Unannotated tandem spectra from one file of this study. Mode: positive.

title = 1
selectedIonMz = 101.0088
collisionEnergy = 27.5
55.055:0.08 | 60.045:0.17 | 69.903:0.16 | 74.061:0.06 | 82.998:0.09 | 83.015:0.10
98.008:0.06 | 101.009:1.00

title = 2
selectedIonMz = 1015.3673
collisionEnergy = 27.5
212.094:0.20 | 213.102:0.09 | 223.123:0.07 | 225.102:0.11 | 227.118:0.06 | 239.118:0.06
240.126:0.24 | 241.133:0.93 | 251.082:0.06 | 265.097:0.13 | 267.077:0.06 | 267.113:0.12
269.056:0.05 | 281.092:0.06 | 283.108:0.15 | 291.076:0.06 | 293.092:0.14 | 309.087:0.16
311.102:0.21 | 327.097:0.12 | 337.082:0.15 | 355.092:0.22 | 623.214:0.17 | 629.260:0.11
641.224:0.16 | 655.239:0.35 | 673.250:1.00 | 835.303:0.06

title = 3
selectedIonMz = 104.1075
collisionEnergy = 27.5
58.066:0.03 | 59.074:0.01 | 60.082:0.36 | 87.045:0.01 | 104.107:1.00

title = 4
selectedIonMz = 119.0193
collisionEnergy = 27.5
82.998:0.03 | 101.009:0.30 | 113.861:0.02 | 113.892:0.03 | 119.019:1.00

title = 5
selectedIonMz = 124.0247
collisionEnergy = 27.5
82.998:0.03 | 101.009:0.35 | 119.019:1.00 | 120.020:0.04

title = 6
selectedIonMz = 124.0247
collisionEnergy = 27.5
82.998:0.03 | 101.009:0.38 | 119.019:1.00 | 120.020:0.04

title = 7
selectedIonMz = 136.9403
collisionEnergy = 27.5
67.055:0.44 | 69.881:0.27 | 91.055:0.90 | 92.050:0.31 | 93.071:0.38 | 94.066:0.97
95.086:0.32 | 96.045:0.32 | 109.066:0.31 | 110.060:0.98 | 119.035:1.00 | 132.021:0.31

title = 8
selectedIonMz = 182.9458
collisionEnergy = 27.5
57.035:0.18 | 101.009:0.25 | 119.020:0.23 | 119.050:0.33 | 123.045:0.53 | 136.076:0.63
142.036:0.20 | 182.945:1.00

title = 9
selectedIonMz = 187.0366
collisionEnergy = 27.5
53.059:0.17 | 94.074:0.18 | 104.993:0.25 | 187.037:1.00

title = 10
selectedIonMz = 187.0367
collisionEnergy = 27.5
87.019:0.14 | 92.938:0.13 | 104.993:0.23 | 187.037:1.00

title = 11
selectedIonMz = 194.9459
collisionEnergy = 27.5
73.029:0.16 | 84.081:0.39 | 85.029:0.14 | 89.998:0.09 | 94.930:1.00 | 136.941:0.19
194.945:0.61

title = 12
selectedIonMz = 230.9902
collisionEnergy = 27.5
70.066:1.00 | 94.930:0.17 | 108.934:0.17 | 116.071:0.22 | 147.965:0.17 | 221.776:0.16
230.991:0.24

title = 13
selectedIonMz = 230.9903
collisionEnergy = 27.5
56.966:0.48 | 70.066:1.00 | 84.045:0.25 | 84.082:0.24 | 109.131:0.23 | 115.108:0.23
119.019:0.35 | 226.189:0.26 | 230.991:0.52

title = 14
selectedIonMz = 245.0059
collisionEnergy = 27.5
60.082:0.04 | 70.066:0.05 | 71.025:0.03 | 72.082:0.03 | 84.081:0.07 | 96.127:0.03
104.107:1.00 | 105.111:0.06 | 114.092:0.04 | 128.106:0.03 | 203.982:0.03 | 243.056:0.04

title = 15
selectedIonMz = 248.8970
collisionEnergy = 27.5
94.930:1.00 | 150.920:0.04 | 206.886:0.27 | 248.897:0.28

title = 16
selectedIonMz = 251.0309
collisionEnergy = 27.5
94.930:0.01 | 98.985:0.31 | 118.941:0.03 | 174.992:0.01 | 190.998:0.07 | 209.009:0.09
218.019:0.01 | 251.031:1.00

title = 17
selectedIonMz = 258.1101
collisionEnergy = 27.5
60.082:0.09 | 70.066:0.04 | 71.074:0.02 | 84.045:0.02 | 84.081:0.02 | 86.097:0.18
97.029:0.06 | 98.985:0.03 | 104.107:1.00 | 125.000:0.22 | 128.107:0.07 | 184.073:0.10
258.110:0.22

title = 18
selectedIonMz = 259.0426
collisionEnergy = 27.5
70.039:0.02 | 84.081:0.01 | 148.931:0.01 | 198.149:0.02 | 259.043:1.00

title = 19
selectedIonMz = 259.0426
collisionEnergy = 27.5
84.081:0.02 | 198.148:0.01 | 215.958:0.01 | 230.165:0.01 | 259.043:1.00

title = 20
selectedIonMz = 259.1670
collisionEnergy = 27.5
57.071:0.01 | 71.001:0.01 | 72.082:0.01 | 90.092:0.01 | 259.167:1.00

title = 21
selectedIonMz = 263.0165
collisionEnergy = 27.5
90.076:0.10 | 101.009:0.15 | 143.019:0.22 | 157.129:0.10 | 161.030:0.21 | 173.030:0.11
191.040:0.09 | 203.040:0.13 | 263.017:1.00

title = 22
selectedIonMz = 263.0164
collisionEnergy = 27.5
58.938:0.05 | 70.066:0.17 | 71.022:0.05 | 76.969:0.05 | 101.009:0.33 | 113.009:0.10
116.071:0.06 | 119.019:0.28 | 131.019:0.14 | 143.019:0.64 | 155.019:0.19 | 161.030:1.00
173.029:0.30 | 185.030:0.10 | 191.040:0.22 | 203.040:0.29 | 221.050:0.08 | 231.109:0.06
263.017:0.65

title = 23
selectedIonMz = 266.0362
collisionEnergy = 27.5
101.009:0.05 | 119.019:0.09 | 158.999:0.03 | 177.010:0.20 | 201.009:0.03 | 217.041:0.03
219.020:0.25 | 225.008:0.03 | 243.020:0.13 | 261.031:1.00 | 262.032:0.06

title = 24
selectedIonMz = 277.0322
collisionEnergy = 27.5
70.066:0.16 | 97.029:0.31 | 103.006:0.14 | 121.017:0.22 | 152.806:0.10 | 258.172:0.14
263.252:0.08 | 277.033:1.00

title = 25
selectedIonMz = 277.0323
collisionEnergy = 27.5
82.055:0.08 | 164.075:0.09 | 213.839:0.10 | 277.032:1.00

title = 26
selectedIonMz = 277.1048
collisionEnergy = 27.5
68.057:0.01 | 98.976:0.01 | 103.055:0.02 | 116.986:0.01 | 131.049:0.01 | 149.024:0.01
165.936:0.01 | 202.061:0.03 | 202.077:0.01 | 203.068:0.01 | 203.085:0.01 | 206.945:0.01
231.080:0.01 | 249.090:0.01 | 259.075:0.01 | 277.105:1.00

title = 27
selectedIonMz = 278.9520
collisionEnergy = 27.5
57.071:0.11 | 121.029:0.03 | 136.940:1.00 | 149.023:0.93 | 196.868:0.23 | 220.054:0.15
237.082:0.21 | 238.064:0.06 | 278.952:0.03

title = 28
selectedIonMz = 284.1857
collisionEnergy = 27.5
58.066:1.00 | 284.186:0.26

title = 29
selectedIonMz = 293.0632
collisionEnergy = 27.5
53.977:0.02 | 82.933:0.02 | 126.990:0.02 | 143.020:0.03 | 161.995:0.06 | 293.063:1.00

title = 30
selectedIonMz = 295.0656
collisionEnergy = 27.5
60.056:0.12 | 70.066:0.45 | 97.077:0.05 | 112.036:0.05 | 136.940:0.05 | 154.082:0.05
155.066:0.30 | 156.050:0.05 | 169.093:0.06 | 171.109:0.22 | 173.077:0.96 | 174.062:0.11
174.886:0.21 | 175.119:0.19 | 189.119:0.19 | 196.867:0.37 | 197.087:0.11 | 208.022:0.11
212.841:1.00 | 215.099:0.30 | 216.083:0.07 | 217.021:0.05 | 233.109:0.09 | 235.033:0.57
253.037:0.84 | 253.052:0.39 | 272.036:0.05 | 277.052:0.36

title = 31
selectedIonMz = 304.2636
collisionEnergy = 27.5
55.055:0.01 | 56.050:0.02 | 57.034:0.03 | 57.071:0.03 | 58.066:0.05 | 67.055:0.02
69.071:0.01 | 70.066:0.09 | 72.082:0.02 | 81.070:0.02 | 84.081:0.10 | 87.045:0.05
88.076:0.09 | 91.055:0.20 | 95.086:0.03 | 97.102:0.01 | 102.092:0.05 | 104.993:0.05
105.070:0.02 | 107.049:0.02 | 112.113:0.01 | 113.060:0.01 | 117.070:0.02 | 131.086:0.02
242.248:0.17 | 286.253:0.26 | 287.257:0.01 | 304.259:1.00

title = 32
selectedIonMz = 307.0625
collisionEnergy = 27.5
70.066:0.02 | 119.019:0.06 | 127.039:0.02 | 177.010:0.10 | 217.041:0.02 | 217.088:0.02
219.020:0.18 | 225.008:0.02 | 243.020:0.09 | 261.031:1.00 | 262.032:0.09 | 284.047:0.05

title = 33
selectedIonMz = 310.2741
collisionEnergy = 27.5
58.066:1.00 | 310.274:0.23

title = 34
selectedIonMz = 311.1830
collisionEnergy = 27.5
55.055:0.01 | 69.071:0.01 | 79.055:0.01 | 81.070:0.01 | 95.086:0.01 | 176.047:0.01
311.183:1.00

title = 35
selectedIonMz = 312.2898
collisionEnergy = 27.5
58.066:1.00 | 88.076:0.03 | 110.097:0.02 | 118.086:0.04 | 128.107:0.10 | 210.120:0.02
238.116:0.02 | 312.290:0.73

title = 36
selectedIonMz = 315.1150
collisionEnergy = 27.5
60.056:0.04 | 70.066:0.19 | 83.010:0.04 | 112.036:0.05 | 118.047:0.04 | 142.083:0.06
152.067:0.04 | 155.066:0.25 | 169.094:0.14 | 171.109:0.27 | 172.093:0.09 | 173.077:1.00
174.062:0.04 | 174.079:0.04 | 187.104:0.08 | 189.120:0.25 | 197.089:0.27 | 215.099:0.79
216.083:0.09 | 219.021:0.04 | 220.021:0.10 | 227.088:0.04 | 228.071:0.04 | 233.110:0.28
255.082:0.30 | 273.093:0.17 | 297.104:0.50 | 315.117:0.27

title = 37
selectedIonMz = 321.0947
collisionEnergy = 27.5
101.009:0.08 | 113.009:0.05 | 119.019:0.05 | 119.925:0.06 | 190.012:0.06 | 201.025:0.11
219.035:0.11 | 231.035:0.06 | 233.051:0.05 | 321.090:1.00

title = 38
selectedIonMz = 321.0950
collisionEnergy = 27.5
82.998:0.12 | 101.009:0.91 | 113.009:0.21 | 115.024:0.25 | 119.019:0.98 | 131.019:0.34
133.035:0.42 | 143.019:0.24 | 155.019:0.14 | 161.030:0.27 | 168.998:0.24 | 171.051:0.13
173.029:0.25 | 175.046:0.27 | 187.009:0.52 | 189.024:0.21 | 191.040:0.21 | 196.993:0.17
205.020:0.11 | 215.004:0.54 | 221.051:0.16 | 229.019:0.32 | 233.051:0.33 | 247.030:1.00
261.082:0.21 | 279.093:0.25 | 289.041:0.16 | 321.097:0.76

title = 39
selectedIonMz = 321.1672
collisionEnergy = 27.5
55.055:0.02 | 67.055:0.01 | 70.066:0.02 | 79.055:0.02 | 80.948:0.03 | 81.070:0.02
91.055:0.02 | 93.070:0.01 | 95.086:0.02 | 107.086:0.01 | 109.102:0.01 | 133.101:0.01
141.071:0.01 | 177.055:0.03 | 262.980:0.01 | 286.138:0.01 | 303.252:0.02 | 321.167:1.00

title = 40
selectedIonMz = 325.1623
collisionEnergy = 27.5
69.071:0.01 | 281.172:0.03 | 325.162:1.00

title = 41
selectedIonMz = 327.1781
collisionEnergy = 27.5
69.071:0.03 | 81.071:0.04 | 95.086:0.03 | 98.985:1.00 | 116.995:0.02 | 128.107:0.03
174.992:0.15 | 251.001:0.03 | 327.178:0.99

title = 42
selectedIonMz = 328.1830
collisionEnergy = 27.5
60.057:0.05 | 70.066:0.16 | 83.010:0.05 | 86.097:0.05 | 98.985:1.00 | 112.036:0.08
142.082:0.06 | 154.082:0.04 | 155.066:0.21 | 156.050:0.05 | 169.094:0.16 | 171.109:0.30
172.094:0.09 | 173.077:0.45 | 174.992:0.09 | 187.104:0.06 | 189.120:0.21 | 197.088:0.10
215.099:0.40 | 216.083:0.08 | 232.965:0.08 | 233.109:0.13 | 238.140:0.18 | 268.150:0.32
286.161:0.76 | 287.167:0.06 | 310.172:0.34 | 328.183:0.78

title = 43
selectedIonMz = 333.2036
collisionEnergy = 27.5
52.062:0.01 | 72.045:0.01 | 79.055:0.01 | 98.985:0.02 | 133.101:0.02 | 235.131:0.02
251.125:0.01 | 301.200:0.01 | 333.203:1.00

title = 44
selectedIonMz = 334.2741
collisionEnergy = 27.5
57.034:0.08 | 67.055:0.03 | 69.071:0.03 | 70.066:0.06 | 72.082:0.11 | 79.055:0.03
81.071:0.08 | 84.081:0.02 | 88.076:0.02 | 91.055:0.26 | 95.086:0.05 | 97.065:0.03
98.097:0.13 | 99.081:0.02 | 105.070:0.02 | 113.096:0.02 | 117.070:0.14 | 129.070:0.03
131.086:0.09 | 132.102:0.02 | 142.123:0.05 | 146.118:0.02 | 157.101:0.05 | 228.232:0.04
271.205:0.02 | 272.258:0.10 | 316.263:0.17 | 334.271:1.00

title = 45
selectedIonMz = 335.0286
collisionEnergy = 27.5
56.966:0.06 | 70.981:0.06 | 85.029:0.02 | 98.976:1.00 | 116.986:0.26 | 123.056:0.02
128.986:0.06 | 131.002:0.04 | 134.997:0.04 | 137.060:0.04 | 138.055:0.04 | 146.997:0.05
149.012:0.03 | 156.065:0.03 | 156.981:0.02 | 158.996:0.16 | 174.992:0.08 | 177.007:0.65
193.002:0.06 | 195.018:0.26 | 219.017:0.04 | 235.013:0.17 | 247.012:0.17 | 253.023:0.13
265.023:0.30

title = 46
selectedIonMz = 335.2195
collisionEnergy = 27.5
70.950:0.01 | 77.979:0.01 | 84.060:0.01 | 101.980:0.01 | 104.982:0.01 | 152.817:0.01
228.057:0.01 | 260.133:0.01 | 335.219:1.00

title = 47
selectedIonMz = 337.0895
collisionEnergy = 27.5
101.009:0.09 | 113.009:0.07 | 119.019:0.08 | 127.024:0.09 | 131.019:0.10 | 145.035:0.23
155.019:0.13 | 157.034:0.18 | 171.014:0.06 | 173.030:0.16 | 185.031:0.04 | 189.024:0.05
217.019:0.42 | 229.020:0.13 | 235.030:0.08 | 247.030:0.09 | 337.085:1.00

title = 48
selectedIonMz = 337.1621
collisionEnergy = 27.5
67.055:0.01 | 69.071:0.01 | 70.066:0.01 | 81.071:0.01 | 107.086:0.01 | 114.091:0.01
337.162:1.00

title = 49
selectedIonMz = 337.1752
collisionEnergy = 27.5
55.055:0.01 | 58.066:0.01 | 67.055:0.01 | 69.071:0.01 | 80.949:0.01 | 81.070:0.01
95.086:0.01 | 96.922:0.02 | 98.976:0.01 | 110.097:0.01 | 116.986:0.01 | 128.107:0.01
173.055:0.01 | 314.166:0.01 | 337.175:1.00

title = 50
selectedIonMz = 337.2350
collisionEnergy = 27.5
55.055:0.01 | 67.055:0.01 | 69.071:0.01 | 70.066:0.01 | 81.070:0.01 | 91.055:0.01
92.058:0.01 | 93.071:0.01 | 95.086:0.01 | 96.922:0.01 | 99.081:0.01 | 105.071:0.01
107.086:0.01 | 119.086:0.01 | 128.107:0.01 | 131.086:0.01 | 263.198:0.01 | 301.273:0.01
313.086:0.01 | 314.164:0.01 | 319.282:0.01 | 320.293:0.01 | 337.235:1.00

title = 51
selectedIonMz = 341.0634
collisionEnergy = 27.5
73.048:0.78 | 90.952:0.40 | 91.058:1.00 | 98.976:0.77 | 110.071:0.70 | 258.998:0.47
341.066:0.63

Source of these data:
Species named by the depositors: Pinellia ternata
Mass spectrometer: Q Exactive
Title: Reference metabolome of Pinellia ternata, several tissues, redundant spectra removed
